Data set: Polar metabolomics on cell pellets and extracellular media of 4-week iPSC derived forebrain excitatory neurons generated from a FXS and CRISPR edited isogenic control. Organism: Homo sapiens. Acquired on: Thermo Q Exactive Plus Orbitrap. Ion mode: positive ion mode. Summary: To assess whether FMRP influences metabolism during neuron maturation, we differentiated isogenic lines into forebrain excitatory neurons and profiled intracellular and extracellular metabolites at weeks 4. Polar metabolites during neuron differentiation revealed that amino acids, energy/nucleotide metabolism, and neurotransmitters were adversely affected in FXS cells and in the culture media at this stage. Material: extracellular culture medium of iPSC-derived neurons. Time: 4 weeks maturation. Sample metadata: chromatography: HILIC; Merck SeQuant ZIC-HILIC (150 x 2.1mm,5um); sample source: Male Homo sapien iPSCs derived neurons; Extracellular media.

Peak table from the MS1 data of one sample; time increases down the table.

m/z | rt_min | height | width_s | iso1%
254.175 | 15.77 | 5.0e4 | 108 | -
200.128 | 15.77 | 5.0e4 | 170 | -
383.217 | 15.77 | 4.9e4 | 87 | -
103.132 | 15.77 | 4.5e4 | 19 | -
197.128 | 15.77 | 4.3e4 | 25 | -
139.098 | 15.77 | 4.0e4 | 10 | -
291.640 | 15.80 | 8.7e4 | 23 | -
219.983 | 15.80 | 6.7e4 | 94 | -
290.269 | 15.80 | 4.0e4 | 12 | -
398.265 | 15.80 | 3.9e4 | 20 | -
438.841 | 15.82 | 6.2e4 | 106 | -
212.106 | 15.82 | 4.8e4 | 38 | -
98.080 | 15.82 | 4.0e4 | 28 | -
150.066 | 15.82 | 3.9e4 | 19 | -
110.097 | 15.82 | 3.8e4 | 33 | -
400.856 | 15.82 | 3.1e4 | 9 | -
164.921 | 15.84 | 4.4e4 | 28 | -
159.157 | 15.84 | 4.2e4 | 10 | -
123.117 | 15.84 | 4.1e4 | 25 | -
226.180 | 15.84 | 3.9e4 | 26 | -
185.117 | 15.84 | 3.6e4 | 10 | -
196.126 | 15.87 | 5.4e4 | 35 | -
212.033 | 15.87 | 5.1e4 | 35 | -
136.112 | 15.87 | 4.5e4 | 12 | -
116.082 | 15.87 | 4.5e4 | 30 | -
234.149 | 15.87 | 3.8e4 | 10 | -
165.077 | 15.87 | 3.7e4 | 38 | -
164.930 | 15.89 | 2.2e5 | 195 | -
130.050 | 15.89 | 5.6e4 | 42 | -
90.111 | 15.89 | 5.0e4 | 52 | -
74.095 | 15.92 | 9.0e4 | 25 | -
266.080 | 15.92 | 4.4e4 | 29 | -
120.102 | 15.92 | 4.1e4 | 42 | -
198.128 | 15.92 | 3.9e4 | 22 | -
374.903 | 15.94 | 1.7e5 | 97 | -
136.950 | 15.94 | 1.0e5 | 174 | -
160.965 | 15.94 | 6.2e4 | 102 | -
145.170 | 15.94 | 5.3e4 | 15 | -
183.113 | 15.94 | 4.8e4 | 7 | -
178.059 | 15.94 | 4.4e4 | 10 | -
164.107 | 15.94 | 4.2e4 | 22 | -
140.021 | 15.94 | 3.7e4 | 17 | -
202.922 | 15.96 | 2.1e5 | 59 | -
245.101 | 15.96 | 4.4e4 | 15 | -
134.073 | 15.96 | 3.9e4 | 16 | -
115.076 | 15.99 | 4.4e4 | 29 | -
140.959 | 15.99 | 3.9e4 | 13 | -
185.184 | 15.99 | 3.6e4 | 9 | -
220.206 | 15.99 | 3.4e4 | 16 | -
186.944 | 16.01 | 4.3e5 | 144 | -
120.973 | 16.01 | 2.6e5 | 186 | -
162.929 | 16.01 | 8.1e4 | 177 | -
244.902 | 16.01 | 5.3e4 | 38 | -
213.149 | 16.01 | 3.5e4 | 14 | -
203.956 | 16.04 | 8.8e4 | 183 | -
215.158 | 16.04 | 4.4e4 | 17 | -
133.086 | 16.04 | 4.1e4 | 17 | -
107.071 | 16.06 | 6.3e4 | 106 | -
183.975 | 16.06 | 4.6e4 | 12 | -
150.103 | 16.06 | 4.3e4 | 22 | -
85.040 | 16.06 | 4.1e4 | 12 | -
393.297 | 16.06 | 3.7e4 | 19 | -
360.864 | 16.06 | 3.7e4 | 16 | -
240.143 | 16.06 | 3.7e4 | 15 | -
145.934 | 16.09 | 4.6e4 | 9 | -
209.165 | 16.09 | 4.2e4 | 10 | -
286.310 | 16.09 | 3.9e4 | 17 | -
184.108 | 16.09 | 3.6e4 | 12 | -
284.927 | 16.11 | 5.4e4 | 26 | -
173.165 | 16.11 | 5.4e4 | 20 | -
313.176 | 16.11 | 5.3e4 | 13 | -
362.898 | 16.11 | 5.1e4 | 28 | -
217.191 | 16.11 | 3.9e4 | 16 | -
187.945 | 16.13 | 6.0e4 | 70 | -
176.092 | 16.13 | 5.0e4 | 12 | -
195.088 | 16.13 | 4.9e4 | 122 | -
122.970 | 16.13 | 4.5e4 | 20 | -
190.144 | 16.13 | 3.8e4 | 10 | -
378.874 | 16.16 | 5.5e4 | 33 | -
204.923 | 16.16 | 5.2e4 | 36 | -
147.169 | 16.16 | 3.2e4 | 13 | -
188.942 | 16.18 | 6.3e4 | 142 | -
146.926 | 16.18 | 4.8e4 | 30 | -
163.108 | 16.18 | 4.3e4 | 12 | -
227.201 | 16.18 | 4.0e4 | 25 | -
145.986 | 16.18 | 4.0e4 | 10 | -
202.934 | 16.18 | 3.9e4 | 13 | -
242.879 | 16.18 | 3.7e4 | 15 | -
137.107 | 16.21 | 4.3e4 | 13 | -
392.287 | 16.21 | 4.3e4 | 13 | -
173.092 | 16.23 | 3.9e4 | 26 | -
115.070 | 16.23 | 3.4e4 | 15 | -
144.928 | 16.25 | 6.2e5 | 94 | -
250.892 | 16.25 | 1.3e5 | 35 | -
185.128 | 16.25 | 3.7e4 | 10 | -
296.926 | 16.28 | 1.2e5 | 62 | -
228.934 | 16.28 | 5.6e4 | 38 | -
184.920 | 16.30 | 7.2e4 | 44 | -
175.098 | 16.30 | 4.8e4 | 12 | -
212.105 | 16.30 | 4.1e4 | 13 | -
119.061 | 16.30 | 3.5e4 | 9 | -
184.889 | 16.33 | 6.6e4 | 28 | -
185.117 | 16.33 | 5.0e4 | 23 | -
414.850 | 16.33 | 4.0e4 | 10 | -
128.090 | 16.33 | 3.8e4 | 13 | -
226.936 | 16.35 | 2.9e5 | 46 | 17
218.949 | 16.35 | 8.3e4 | 38 | -
396.848 | 16.35 | 6.2e4 | 7 | -
292.908 | 16.38 | 1.9e5 | 39 | -
242.914 | 16.38 | 4.9e4 | 35 | -
103.132 | 16.38 | 3.6e4 | 13 | -
374.856 | 16.40 | 5.4e4 | 25 | -
